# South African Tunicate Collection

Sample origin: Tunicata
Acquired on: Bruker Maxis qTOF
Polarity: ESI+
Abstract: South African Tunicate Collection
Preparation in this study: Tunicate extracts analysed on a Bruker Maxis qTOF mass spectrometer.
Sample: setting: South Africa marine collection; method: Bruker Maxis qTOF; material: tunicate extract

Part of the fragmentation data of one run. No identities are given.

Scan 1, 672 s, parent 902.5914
Mass | 902.598 | 900.590 | 899.590 | 349.131 | 303.124 | 321.137 | 285.113 | 842.565 | 332.183 | 841.567
I | 100 | 55 | 49 | 30 | 17 | 13 | 13 | 12 | 10 | 10

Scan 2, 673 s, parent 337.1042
Mass | 337.105 | 335.331 | 335.210 | 195.178 | 149.140 | 233.276 | 184.890 | 334.323 | 209.185 | 256.268
I | 100 | 83 | 7 | 6 | 6 | 5 | 5 | 5 | 4 | 4

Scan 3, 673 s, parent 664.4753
Mass | 664.477 | 552.354 | 440.229 | 662.496 | 278.140 | 334.210 | 661.465 | 553.355 | 262.144 | 279.139
I | 100 | 28 | 21 | 15 | 15 | 14 | 13 | 13 | 12 | 11

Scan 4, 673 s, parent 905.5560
Mass | 905.558 | 902.596 | 903.599 | 349.129 | 901.592 | 842.575 | 303.124 | 406.187 | 321.134 | 285.113
I | 100 | 83 | 32 | 24 | 13 | 10 | 10 | 8 | 7 | 7

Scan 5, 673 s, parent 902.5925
Mass | 902.597 | 899.602 | 900.592 | 349.129 | 842.572 | 406.188 | 845.538 | 843.575 | 840.568 | 303.124
I | 100 | 50 | 40 | 21 | 21 | 13 | 12 | 12 | 12 | 11

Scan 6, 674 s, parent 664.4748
Mass | 664.480 | 552.349 | 278.139 | 440.227 | 661.481 | 450.285 | 380.208 | 553.354 | 662.496 | 662.483
I | 100 | 31 | 31 | 19 | 18 | 16 | 15 | 15 | 13 | 13

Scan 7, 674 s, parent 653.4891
Mass | 653.490 | 337.109 | 279.097 | 651.464 | 178.117 | 650.475 | 297.097 | 649.479 | 362.239 | 249.082
I | 100 | 11 | 9 | 8 | 7 | 7 | 7 | 6 | 5 | 5

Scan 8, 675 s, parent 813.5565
Mass | 813.561 | 184.072 | 753.544 | 277.159 | 701.446 | 811.607 | 644.417 | 756.539 | 810.606 | 601.412
I | 100 | 18 | 12 | 11 | 10 | 10 | 10 | 10 | 10 | 10

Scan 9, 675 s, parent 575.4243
Mass | 575.427 | 573.448 | 295.190 | 560.523 | 237.149 | 296.200 | 572.535 | 337.100 | 469.326 | 291.217
I | 100 | 13 | 11 | 10 | 9 | 9 | 8 | 8 | 8 | 6

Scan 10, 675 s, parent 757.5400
Mass | 712.383 | 757.541 | 713.385 | 755.519 | 711.365 | 714.388 | 184.077 | 591.386 | 574.519 | 305.106
I | 100 | 44 | 42 | 20 | 16 | 15 | 14 | 12 | 11 | 10

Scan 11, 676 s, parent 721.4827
Mass | 721.484 | 719.473 | 267.086 | 221.082 | 239.098 | 203.071 | 285.097 | 348.142 | 335.224 | 607.340
I | 100 | 86 | 25 | 24 | 11 | 11 | 10 | 10 | 8 | 8

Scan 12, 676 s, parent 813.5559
Mass | 813.561 | 277.104 | 701.426 | 753.541 | 810.603 | 702.424 | 377.169 | 754.544 | 305.143 | 306.161
I | 100 | 15 | 13 | 10 | 10 | 10 | 9 | 8 | 8 | 8

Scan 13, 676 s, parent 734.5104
Mass | 734.519 | 561.340 | 492.334 | 732.496 | 279.088 | 450.243 | 623.398 | 215.067 | 408.209 | 184.073
I | 100 | 15 | 12 | 8 | 8 | 7 | 7 | 6 | 6 | 6

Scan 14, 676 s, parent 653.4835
Mass | 653.486 | 651.452 | 371.244 | 313.271 | 651.335 | 482.271 | 650.436 | 105.075 | 337.107
I | 100 | 21 | 15 | 10 | 9 | 7 | 7 | 6 | 5

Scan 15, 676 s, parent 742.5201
Mass | 742.524 | 630.394 | 184.071 | 654.482 | 739.523 | 518.280 | 612.401 | 266.215 | 297.249 | 340.167
I | 100 | 26 | 13 | 12 | 12 | 11 | 10 | 8 | 8 | 8

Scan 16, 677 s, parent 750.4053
Mass | 709.382 | 711.381 | 710.385 | 712.382 | 693.351 | 713.387 | 695.347 | 694.352 | 653.316
I | 100 | 48 | 43 | 17 | 4 | 3 | 2 | 2 | 2

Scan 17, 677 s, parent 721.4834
Mass | 721.485 | 719.468 | 267.086 | 221.080 | 249.075 | 348.145 | 256.136 | 265.070 | 285.098 | 608.351
I | 100 | 59 | 20 | 14 | 12 | 9 | 8 | 8 | 8 | 7

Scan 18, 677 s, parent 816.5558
Mass | 816.559 | 323.112 | 814.552 | 813.557 | 305.104 | 759.499 | 259.096 | 703.439 | 760.506 | 453.247
I | 100 | 69 | 47 | 39 | 29 | 23 | 20 | 17 | 13 | 10

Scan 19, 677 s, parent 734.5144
Mass | 734.516 | 184.077 | 492.324 | 323.114 | 570.544 | 571.561 | 164.118 | 521.316 | 563.374 | 376.186
I | 100 | 14 | 11 | 11 | 9 | 9 | 9 | 8 | 8 | 8

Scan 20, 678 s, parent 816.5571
Mass | 816.558 | 323.114 | 305.103 | 759.503 | 814.555 | 813.561 | 259.099 | 324.120 | 277.108 | 647.370
I | 100 | 46 | 39 | 34 | 30 | 24 | 17 | 15 | 14 | 12

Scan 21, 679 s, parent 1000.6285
Mass | 1000.634 | 941.632 | 444.204 | 942.633 | 940.627 | 998.681 | 416.208 | 426.194 | 445.204 | 997.713
I | 100 | 17 | 17 | 11 | 10 | 10 | 9 | 8 | 7 | 6

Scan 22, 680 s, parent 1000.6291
Mass | 1000.631 | 445.204 | 444.202 | 940.620 | 941.629 | 398.201 | 500.257 | 997.668 | 416.207 | 426.195
I | 100 | 10 | 10 | 10 | 9 | 8 | 7 | 7 | 6 | 6

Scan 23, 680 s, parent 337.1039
Mass | 337.105 | 335.218 | 335.293 | 135.119 | 335.185 | 321.317 | 256.267 | 293.167
I | 100 | 10 | 8 | 6 | 6 | 6 | 6 | 4

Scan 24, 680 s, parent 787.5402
Mass | 787.545 | 727.518 | 305.150 | 593.415 | 705.537 | 709.383 | 337.110 | 184.072 | 615.396 | 441.274
I | 100 | 47 | 36 | 20 | 19 | 17 | 17 | 15 | 15 | 14

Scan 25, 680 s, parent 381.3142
Mass | 381.317 | 268.179 | 211.142 | 241.165 | 214.136 | 251.180 | 183.121 | 170.108 | 197.132 | 340.357
I | 100 | 12 | 12 | 10 | 9 | 9 | 9 | 8 | 8 | 7

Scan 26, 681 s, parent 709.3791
Mass | 706.523 | 707.527 | 594.399 | 709.379 | 306.133 | 482.279 | 436.269 | 235.095 | 595.403 | 262.147
I | 100 | 69 | 41 | 34 | 33 | 28 | 21 | 20 | 19 | 19

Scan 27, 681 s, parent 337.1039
Mass | 337.105 | 224.128 | 183.104 | 293.169 | 321.325 | 335.289 | 334.343 | 256.265
I | 100 | 7 | 6 | 5 | 5 | 4 | 4 | 3

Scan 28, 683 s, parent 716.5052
Mass | 716.507 | 335.221 | 391.279 | 519.361 | 544.359 | 211.104 | 714.466 | 515.385 | 210.075 | 336.225
I | 100 | 37 | 31 | 17 | 12 | 11 | 10 | 10 | 9 | 9

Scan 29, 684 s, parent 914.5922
Mass | 914.597 | 418.187 | 854.575 | 855.581 | 856.583 | 372.181 | 400.180 | 354.174 | 360.184 | 419.191
I | 100 | 21 | 14 | 12 | 11 | 8 | 8 | 7 | 6 | 6

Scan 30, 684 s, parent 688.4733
Mass | 688.475 | 576.352 | 685.510 | 272.200 | 464.228 | 465.239 | 521.393 | 312.108 | 685.393 | 685.438
I | 100 | 25 | 13 | 13 | 12 | 12 | 12 | 11 | 11 | 11

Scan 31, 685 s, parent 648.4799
Mass | 648.482 | 286.146 | 378.227 | 406.224 | 190.122 | 347.179 | 322.165 | 304.158 | 441.290 | 360.219
I | 100 | 22 | 16 | 13 | 13 | 13 | 10 | 9 | 8 | 8

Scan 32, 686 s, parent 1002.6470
Mass | 1002.649 | 1000.635 | 404.209 | 940.613 | 941.632 | 943.631 | 942.622 | 398.198 | 444.203 | 426.200
I | 100 | 66 | 17 | 13 | 12 | 10 | 9 | 9 | 8 | 7

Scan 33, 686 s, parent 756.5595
Mass | 712.383 | 711.379 | 713.384 | 696.352 | 714.385 | 756.560 | 754.578 | 575.526 | 695.346 | 535.315
I | 100 | 82 | 29 | 7 | 5 | 3 | 3 | 3 | 3 | 2

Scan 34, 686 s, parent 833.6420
Mass | 833.647 | 830.570 | 831.576 | 829.574 | 334.166 | 184.077 | 335.165 | 308.168 | 346.174 | 306.164
I | 100 | 100 | 80 | 27 | 20 | 18 | 16 | 14 | 14 | 13

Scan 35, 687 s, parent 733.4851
Mass | 733.487 | 279.087 | 673.465 | 730.523 | 561.340 | 233.082 | 297.097 | 621.359 | 731.525 | 261.076
I | 100 | 26 | 15 | 9 | 9 | 7 | 7 | 6 | 6 | 6

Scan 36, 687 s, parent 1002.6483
Mass | 1002.653 | 1000.637 | 942.630 | 358.199 | 943.623 | 941.642 | 444.196 | 404.207 | 402.195 | 940.598
I | 100 | 56 | 22 | 17 | 14 | 14 | 13 | 11 | 11 | 11

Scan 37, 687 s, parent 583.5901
Mass | 583.591 | 581.444 | 580.575 | 581.313 | 581.521 | 311.300 | 581.383
I | 100 | 11 | 7 | 7 | 5 | 5 | 5

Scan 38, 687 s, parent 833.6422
Mass | 830.576 | 831.579 | 833.645 | 829.561 | 334.167 | 718.450 | 770.556 | 774.538 | 306.170 | 771.561
I | 100 | 84 | 36 | 32 | 18 | 16 | 16 | 15 | 13 | 13

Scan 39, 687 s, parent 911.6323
Mass | 911.636 | 854.577 | 856.588 | 378.194 | 332.187 | 857.602 | 909.628 | 418.189 | 855.594 | 400.174
I | 100 | 74 | 65 | 60 | 42 | 41 | 40 | 32 | 31 | 29

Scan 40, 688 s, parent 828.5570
Mass | 828.560 | 768.540 | 374.159 | 334.165 | 770.557 | 328.154 | 769.540 | 656.416 | 658.428 | 771.551
I | 100 | 17 | 15 | 12 | 10 | 8 | 7 | 7 | 7 | 6

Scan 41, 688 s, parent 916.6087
Mass | 916.613 | 914.599 | 856.587 | 378.190 | 857.597 | 854.575 | 332.185 | 321.134 | 796.566 | 314.175
I | 100 | 35 | 13 | 10 | 8 | 7 | 7 | 6 | 6 | 5

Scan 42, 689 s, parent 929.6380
Mass | 929.642 | 870.618 | 869.625 | 349.173 | 817.518 | 871.630 | 563.368 | 757.500 | 698.473 | 217.104
I | 100 | 17 | 14 | 14 | 12 | 10 | 9 | 9 | 8 | 8

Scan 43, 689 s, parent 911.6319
Mass | 911.635 | 856.594 | 378.190 | 854.576 | 358.166 | 415.224 | 400.176 | 372.176 | 332.183 | 360.185
I | 100 | 82 | 71 | 48 | 45 | 43 | 41 | 39 | 38 | 35

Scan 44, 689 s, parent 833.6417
Mass | 830.576 | 831.578 | 833.648 | 334.167 | 829.563 | 277.108 | 295.120 | 770.551 | 771.559 | 249.112
I | 100 | 65 | 30 | 26 | 20 | 17 | 16 | 13 | 9 | 8

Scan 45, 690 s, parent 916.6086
Mass | 916.611 | 914.595 | 360.180 | 856.593 | 321.135 | 854.575 | 378.192 | 857.591 | 912.641 | 332.185
I | 100 | 43 | 15 | 13 | 12 | 10 | 10 | 9 | 7 | 6

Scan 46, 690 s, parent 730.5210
Mass | 279.089 | 730.522 | 673.464 | 233.082 | 297.098 | 561.336 | 294.135 | 261.076 | 251.093 | 477.319
I | 100 | 86 | 32 | 28 | 26 | 20 | 19 | 18 | 17 | 15

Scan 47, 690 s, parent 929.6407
Mass | 929.642 | 869.616 | 870.622 | 321.185 | 217.106 | 563.376 | 675.492 | 349.180 | 479.307 | 809.580
I | 100 | 45 | 23 | 13 | 11 | 10 | 9 | 9 | 7 | 6

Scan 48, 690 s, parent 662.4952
Mass | 662.497 | 420.307 | 421.300 | 550.372 | 336.178 | 551.380 | 659.485 | 660.478 | 308.184 | 439.253
I | 100 | 22 | 14 | 13 | 9 | 8 | 6 | 6 | 4 | 4

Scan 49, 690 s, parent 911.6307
Mass | 911.631 | 856.587 | 378.191 | 360.182 | 418.186 | 332.187 | 796.562 | 855.572 | 372.184 | 909.632
I | 100 | 88 | 63 | 54 | 44 | 36 | 36 | 31 | 30 | 27

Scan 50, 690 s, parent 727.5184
Mass | 727.520 | 294.134 | 279.086 | 477.316 | 391.281 | 297.100 | 353.162 | 392.284 | 295.136 | 670.500
I | 100 | 98 | 67 | 58 | 53 | 43 | 30 | 26 | 25 | 23

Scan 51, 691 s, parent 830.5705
Mass | 830.575 | 828.560 | 770.550 | 295.120 | 334.166 | 374.160 | 768.538 | 277.108 | 658.426 | 769.544
I | 100 | 57 | 17 | 15 | 12 | 11 | 10 | 8 | 6 | 5

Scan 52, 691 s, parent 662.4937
Mass | 662.495 | 550.371 | 420.310 | 421.310 | 438.247 | 308.182 | 337.161 | 551.376 | 309.185 | 336.179
I | 100 | 24 | 15 | 9 | 8 | 7 | 6 | 6 | 5 | 5

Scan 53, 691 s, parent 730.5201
Mass | 730.523 | 279.088 | 391.283 | 233.081 | 728.505 | 297.096 | 673.462 | 294.133 | 237.076 | 280.088
I | 100 | 79 | 31 | 29 | 17 | 16 | 16 | 16 | 14 | 13

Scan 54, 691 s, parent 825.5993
Mass | 825.597 | 768.540 | 770.551 | 334.167 | 656.409 | 477.318 | 486.352 | 332.148 | 658.426 | 769.538
I | 100 | 84 | 66 | 60 | 50 | 47 | 43 | 38 | 37 | 37

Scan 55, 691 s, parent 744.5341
Mass | 744.539 | 709.383 | 742.522 | 632.412 | 631.402 | 520.287 | 572.388 | 630.396 | 633.411 | 251.093
I | 100 | 40 | 39 | 33 | 13 | 11 | 10 | 10 | 10 | 9

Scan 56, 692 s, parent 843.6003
Mass | 843.607 | 783.586 | 323.159 | 784.581 | 306.142 | 277.164 | 537.351 | 217.104 | 559.337 | 346.176
I | 100 | 27 | 19 | 18 | 10 | 9 | 9 | 8 | 8 | 8

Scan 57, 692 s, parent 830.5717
Mass | 830.575 | 828.560 | 334.165 | 295.118 | 770.552 | 277.108 | 288.160 | 768.541 | 771.557 | 658.428
I | 100 | 42 | 21 | 18 | 17 | 11 | 8 | 8 | 7 | 7

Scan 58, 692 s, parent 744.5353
Mass | 744.537 | 742.524 | 709.376 | 632.413 | 630.397 | 633.415 | 520.292 | 308.151 | 460.263 | 631.398
I | 100 | 46 | 16 | 13 | 10 | 9 | 7 | 7 | 6 | 6

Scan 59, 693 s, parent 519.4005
Mass | 519.401 | 237.146 | 517.371 | 238.147 | 517.495 | 477.360 | 322.206 | 516.323
I | 100 | 15 | 11 | 6 | 5 | 5 | 4 | 3

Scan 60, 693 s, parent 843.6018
Mass | 843.604 | 783.582 | 323.163 | 671.461 | 784.592 | 306.136 | 537.348 | 217.106 | 277.154 | 761.604
I | 100 | 41 | 23 | 16 | 14 | 11 | 9 | 9 | 8 | 8

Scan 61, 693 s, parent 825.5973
Mass | 334.166 | 825.601 | 768.539 | 770.553 | 656.406 | 306.169 | 288.162 | 658.427 | 710.537 | 374.161
I | 100 | 94 | 87 | 84 | 60 | 55 | 54 | 52 | 48 | 40

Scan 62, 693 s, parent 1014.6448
Mass | 1014.652 | 416.199 | 955.666 | 954.624 | 1011.685 | 895.635 | 435.214 | 957.639 | 398.202 | 371.213
I | 100 | 16 | 14 | 14 | 11 | 10 | 10 | 10 | 9 | 9

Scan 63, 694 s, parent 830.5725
Mass | 830.575 | 828.557 | 770.552 | 334.165 | 771.553 | 288.160 | 658.429 | 295.118 | 277.108 | 316.154
I | 100 | 18 | 15 | 14 | 8 | 6 | 6 | 5 | 5 | 4

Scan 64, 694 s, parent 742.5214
Mass | 742.522 | 251.092 | 632.410 | 630.397 | 205.086 | 575.354 | 269.104 | 635.377 | 233.081 | 223.096
I | 100 | 47 | 25 | 20 | 19 | 16 | 12 | 11 | 10 | 10

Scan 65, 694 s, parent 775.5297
Mass | 775.532 | 663.410 | 551.289 | 664.414 | 184.069 | 603.384 | 589.337 | 773.511 | 422.152 | 489.248
I | 100 | 15 | 10 | 8 | 7 | 5 | 5 | 4 | 4 | 4

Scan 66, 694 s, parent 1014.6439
Mass | 1014.648 | 955.651 | 416.211 | 370.194 | 954.612 | 1011.686 | 398.192 | 895.623 | 1012.776 | 1012.696
I | 100 | 21 | 15 | 11 | 11 | 11 | 10 | 8 | 8 | 8

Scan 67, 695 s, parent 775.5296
Mass | 775.531 | 663.407 | 184.072 | 664.413 | 773.574 | 146.119 | 551.282 | 391.272 | 645.398 | 533.268
I | 100 | 16 | 14 | 11 | 8 | 8 | 5 | 4 | 4 | 4

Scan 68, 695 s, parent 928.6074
Mass | 928.611 | 390.191 | 372.180 | 344.188 | 869.607 | 870.608 | 326.177 | 868.588 | 354.168 | 391.203
I | 100 | 20 | 15 | 14 | 10 | 10 | 9 | 8 | 8 | 5

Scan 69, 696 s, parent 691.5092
Mass | 691.510 | 689.495 | 411.269 | 391.263 | 688.486 | 409.261 | 465.275 | 410.191 | 412.323 | 521.390
I | 100 | 12 | 11 | 11 | 9 | 9 | 7 | 6 | 5 | 5

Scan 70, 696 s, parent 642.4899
Mass | 535.322 | 213.077 | 455.333 | 423.196 | 343.213 | 193.053 | 391.284 | 439.274 | 181.049 | 231.089
I | 100 | 79 | 53 | 34 | 33 | 31 | 30 | 30 | 25 | 24

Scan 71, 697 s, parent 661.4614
Mass | 661.465 | 269.100 | 549.333 | 659.505 | 437.215 | 550.343 | 601.461 | 477.317 | 205.091 | 507.326
I | 100 | 15 | 13 | 7 | 7 | 7 | 7 | 6 | 6 | 5

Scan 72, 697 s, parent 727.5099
Mass | 251.092 | 269.104 | 727.513 | 293.172 | 252.095 | 381.225 | 250.147 | 205.086 | 270.103 | 667.526
I | 100 | 93 | 90 | 46 | 34 | 34 | 33 | 30 | 30 | 26

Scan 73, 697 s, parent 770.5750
Mass | 770.576 | 663.409 | 184.072 | 263.086 | 768.598 | 391.279 | 269.102 | 767.591 | 623.423 | 437.226
I | 100 | 64 | 54 | 32 | 31 | 30 | 29 | 28 | 27 | 27

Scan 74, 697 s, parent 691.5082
Mass | 691.507 | 689.501 | 411.274 | 521.392 | 336.336 | 289.103 | 418.279 | 649.452 | 521.336 | 688.570
I | 100 | 25 | 8 | 8 | 7 | 7 | 7 | 6 | 6 | 6

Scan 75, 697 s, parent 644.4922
Mass | 535.324 | 644.487 | 213.077 | 423.199 | 477.317 | 536.324 | 195.065 | 391.281 | 537.338 | 589.443
I | 100 | 59 | 53 | 35 | 33 | 24 | 22 | 22 | 22 | 20

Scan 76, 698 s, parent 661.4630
Mass | 661.467 | 549.341 | 477.319 | 489.321 | 269.101 | 658.495 | 251.092 | 308.146 | 205.087 | 507.324
I | 100 | 22 | 14 | 11 | 10 | 9 | 8 | 8 | 8 | 7

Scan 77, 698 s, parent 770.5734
Mass | 770.579 | 663.403 | 551.287 | 645.408 | 768.586 | 184.074 | 623.413 | 767.619 | 235.097 | 263.092
I | 100 | 63 | 47 | 34 | 30 | 29 | 27 | 25 | 22 | 21

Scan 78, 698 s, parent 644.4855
Mass | 535.324 | 211.061 | 423.201 | 391.281 | 536.326 | 363.179 | 213.075 | 589.446 | 475.304 | 495.328
I | 100 | 59 | 54 | 47 | 27 | 22 | 20 | 16 | 15 | 15

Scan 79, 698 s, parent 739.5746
Mass | 269.102 | 308.149 | 684.516 | 251.093 | 572.392 | 381.227 | 205.085 | 630.396 | 290.140 | 632.412
I | 100 | 77 | 58 | 53 | 50 | 44 | 34 | 32 | 30 | 29

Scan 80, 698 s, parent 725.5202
Mass | 269.103 | 251.092 | 381.231 | 250.142 | 293.172 | 308.149 | 270.104 | 553.374 | 233.078 | 252.096
I | 100 | 40 | 30 | 29 | 24 | 20 | 17 | 17 | 15 | 14

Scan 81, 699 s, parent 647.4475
Mass | 647.450 | 535.324 | 211.062 | 363.178 | 475.303 | 193.049 | 423.201 | 476.309 | 587.432 | 536.325
I | 100 | 10 | 8 | 7 | 5 | 5 | 4 | 4 | 2 | 2

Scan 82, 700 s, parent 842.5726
Mass | 842.576 | 346.167 | 782.558 | 300.163 | 318.169 | 364.175 | 670.426 | 783.557 | 328.156 | 122.095
I | 100 | 19 | 11 | 10 | 9 | 7 | 6 | 6 | 5 | 4

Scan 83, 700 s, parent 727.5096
Mass | 269.104 | 727.520 | 251.093 | 250.145 | 293.172 | 381.226 | 233.084 | 493.362 | 252.097 | 294.135
I | 100 | 98 | 59 | 45 | 45 | 45 | 33 | 30 | 30 | 28

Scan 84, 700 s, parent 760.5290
Mass | 760.539 | 757.565 | 758.565 | 630.385 | 299.059 | 548.393 | 758.223 | 601.556 | 583.551 | 318.172
I | 100 | 49 | 29 | 22 | 19 | 16 | 15 | 14 | 13 | 12

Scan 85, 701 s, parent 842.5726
Mass | 842.578 | 346.166 | 782.555 | 318.172 | 300.160 | 783.563 | 364.175 | 670.429 | 328.155 | 272.166
I | 100 | 17 | 8 | 8 | 6 | 5 | 5 | 4 | 4 | 3

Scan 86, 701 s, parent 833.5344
Mass | 833.538 | 295.118 | 830.581 | 277.110 | 831.581 | 259.099 | 829.584 | 346.165 | 476.296 | 231.101
I | 100 | 54 | 52 | 39 | 35 | 24 | 17 | 13 | 13 | 11

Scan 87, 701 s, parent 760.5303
Mass | 760.535 | 757.572 | 758.571 | 184.073 | 548.401 | 436.262 | 648.410 | 600.556 | 364.173 | 403.260
I | 100 | 49 | 32 | 17 | 16 | 16 | 15 | 15 | 15 | 12

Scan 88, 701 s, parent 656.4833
Mass | 656.484 | 549.341 | 225.076 | 467.336 | 432.237 | 544.358 | 437.219 | 468.336 | 207.067 | 377.192
I | 100 | 67 | 65 | 31 | 29 | 27 | 19 | 19 | 17 | 16

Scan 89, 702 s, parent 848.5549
Mass | 844.582 | 845.586 | 848.562 | 846.583 | 309.129 | 348.172 | 787.533 | 347.173 | 346.165 | 351.148
I | 100 | 95 | 85 | 41 | 21 | 18 | 17 | 16 | 15 | 14

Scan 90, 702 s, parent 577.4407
Mass | 577.444 | 295.190 | 575.427 | 535.401 | 237.146 | 296.191 | 574.811 | 574.495 | 574.424 | 511.564
I | 100 | 14 | 12 | 5 | 4 | 3 | 2 | 2 | 2 | 2

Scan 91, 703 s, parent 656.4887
Mass | 549.342 | 225.076 | 656.486 | 437.215 | 467.338 | 179.072 | 197.082 | 377.195 | 601.445 | 544.358
I | 100 | 91 | 84 | 36 | 32 | 27 | 25 | 19 | 19 | 16

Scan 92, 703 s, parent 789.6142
Mass | 789.623 | 184.077 | 785.590 | 787.524 | 111.053 | 786.476 | 149.115 | 175.152 | 787.596 | 664.472
I | 100 | 10 | 8 | 8 | 7 | 7 | 7 | 7 | 7 | 7

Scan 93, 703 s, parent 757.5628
Mass | 757.567 | 754.581 | 646.446 | 712.394 | 123.113 | 225.077 | 300.159 | 300.294 | 429.087 | 548.393
I | 100 | 18 | 17 | 16 | 13 | 12 | 12 | 12 | 11 | 11

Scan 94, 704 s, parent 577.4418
Mass | 577.445 | 295.189 | 296.188 | 575.429 | 225.075 | 243.088 | 535.399 | 574.424 | 189.054 | 161.062
I | 100 | 11 | 10 | 9 | 7 | 6 | 6 | 5 | 4 | 4

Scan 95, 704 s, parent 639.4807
Mass | 225.076 | 467.338 | 151.076 | 179.071 | 226.081 | 207.065 | 355.211 | 197.081 | 264.120 | 468.339
I | 100 | 35 | 30 | 28 | 26 | 24 | 20 | 20 | 19 | 14

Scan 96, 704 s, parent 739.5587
Mass | 739.558 | 575.430 | 391.281 | 251.090 | 308.147 | 576.432 | 632.411 | 684.520 | 737.512 | 553.380
I | 100 | 67 | 37 | 26 | 23 | 23 | 19 | 17 | 16 | 16

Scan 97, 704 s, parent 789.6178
Mass | 789.622 | 786.570 | 785.564 | 661.449 | 150.126 | 786.477 | 787.580 | 184.072 | 450.105 | 785.678
I | 100 | 12 | 11 | 7 | 6 | 5 | 5 | 4 | 4 | 4

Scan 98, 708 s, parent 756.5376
Mass | 756.541 | 320.151 | 696.519 | 584.394 | 644.413 | 256.134 | 302.139 | 697.521 | 274.145 | 585.396
I | 100 | 26 | 12 | 10 | 9 | 6 | 6 | 6 | 5 | 5

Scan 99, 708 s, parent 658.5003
Mass | 658.504 | 225.078 | 546.378 | 489.320 | 207.066 | 601.445 | 549.341 | 434.253 | 179.072 | 547.379
I | 100 | 58 | 19 | 19 | 18 | 17 | 14 | 9 | 9 | 9

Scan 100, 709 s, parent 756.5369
Mass | 756.539 | 320.151 | 696.518 | 584.393 | 644.414 | 274.145 | 256.134 | 697.521 | 472.269 | 302.139
I | 100 | 20 | 15 | 10 | 9 | 7 | 5 | 5 | 5 | 4

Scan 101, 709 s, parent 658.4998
Mass | 225.078 | 658.502 | 549.341 | 207.066 | 546.378 | 179.072 | 601.443 | 377.193 | 489.321 | 656.490
I | 100 | 92 | 36 | 30 | 25 | 23 | 20 | 19 | 17 | 13

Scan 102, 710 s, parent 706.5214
Mass | 706.526 | 448.343 | 549.399 | 336.218 | 703.506 | 436.267 | 438.285 | 482.269 | 550.405 | 260.140
I | 100 | 15 | 15 | 14 | 14 | 14 | 12 | 9 | 9 | 9

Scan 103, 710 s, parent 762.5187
Mass | 762.525 | 759.551 | 758.544 | 265.109 | 122.107 | 279.088 | 701.498 | 247.094 | 219.102 | 321.152
I | 100 | 97 | 68 | 43 | 20 | 19 | 17 | 17 | 15 | 14

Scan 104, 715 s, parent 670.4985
Mass | 670.502 | 558.374 | 446.252 | 559.381 | 447.258 | 560.389 | 177.091 | 265.178 | 344.819 | 429.238
I | 100 | 46 | 22 | 13 | 6 | 5 | 5 | 4 | 4 | 4

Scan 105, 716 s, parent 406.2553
Mass | 268.180 | 183.116 | 229.163 | 169.106 | 214.135 | 185.092 | 227.144 | 391.330 | 155.086
I | 100 | 58 | 49 | 46 | 46 | 41 | 33 | 28 | 27

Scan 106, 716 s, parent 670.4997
Mass | 670.502 | 558.378 | 446.251 | 559.378 | 447.253 | 334.128 | 428.240 | 316.115 | 560.385 | 448.261
I | 100 | 29 | 13 | 9 | 5 | 4 | 3 | 3 | 2 | 1

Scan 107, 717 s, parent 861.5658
Mass | 861.568 | 858.605 | 859.613 | 801.548 | 803.554 | 217.105 | 311.113 | 293.101 | 389.157 | 751.446
I | 100 | 14 | 14 | 13 | 13 | 12 | 10 | 9 | 8 | 8

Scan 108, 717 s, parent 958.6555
Mass | 958.657 | 956.641 | 349.128 | 898.633 | 367.141 | 899.643 | 303.127 | 321.135 | 388.171 | 901.609
I | 100 | 32 | 17 | 17 | 15 | 12 | 11 | 10 | 10 | 10

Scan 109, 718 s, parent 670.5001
Mass | 670.503 | 558.378 | 446.251 | 559.380 | 447.257 | 334.127 | 560.387 | 428.243 | 448.261 | 316.118
I | 100 | 26 | 13 | 9 | 4 | 4 | 3 | 2 | 1 | 1

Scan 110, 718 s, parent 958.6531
Mass | 958.659 | 956.643 | 349.128 | 406.185 | 901.605 | 303.119 | 896.624 | 729.445 | 331.119 | 367.143
I | 100 | 50 | 30 | 19 | 13 | 13 | 11 | 10 | 10 | 9

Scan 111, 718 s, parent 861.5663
Mass | 861.568 | 311.112 | 801.548 | 858.609 | 575.430 | 859.608 | 803.560 | 312.115 | 351.109 | 293.174
I | 100 | 19 | 18 | 14 | 14 | 14 | 13 | 12 | 12 | 11

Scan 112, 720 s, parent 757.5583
Mass | 757.569 | 645.438 | 320.153 | 256.138 | 515.384 | 302.137 | 584.394 | 516.388 | 753.508 | 754.060
I | 100 | 15 | 8 | 7 | 7 | 7 | 7 | 6 | 6 | 6

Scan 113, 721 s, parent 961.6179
Mass | 961.622 | 958.656 | 959.661 | 349.128 | 303.120 | 406.185 | 367.141 | 285.113 | 898.637 | 331.121
I | 100 | 72 | 45 | 39 | 12 | 12 | 11 | 11 | 10 | 9

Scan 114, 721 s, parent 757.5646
Mass | 757.567 | 645.443 | 515.383 | 646.445 | 431.255 | 516.380 | 544.368 | 256.136 | 320.150 | 432.236
I | 100 | 23 | 20 | 11 | 8 | 7 | 7 | 7 | 6 | 6

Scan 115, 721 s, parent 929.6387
Mass | 929.643 | 869.626 | 757.497 | 870.620 | 848.662 | 847.639 | 848.626 | 371.239 | 354.192 | 676.500
I | 100 | 33 | 13 | 12 | 10 | 9 | 9 | 8 | 7 | 7

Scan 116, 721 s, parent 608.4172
Mass | 608.420 | 606.422 | 591.867 | 175.112 | 605.421 | 606.517
I | 100 | 8 | 4 | 4 | 4 | 3

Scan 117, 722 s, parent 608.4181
Mass | 608.420 | 605.423 | 468.082 | 167.059 | 606.419
I | 100 | 2 | 2 | 2 | 2

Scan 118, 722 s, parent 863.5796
Mass | 863.583 | 861.571 | 311.112 | 859.610 | 801.543 | 293.103 | 309.094 | 803.568 | 351.108 | 265.114
I | 100 | 97 | 35 | 19 | 17 | 16 | 15 | 13 | 13 | 12
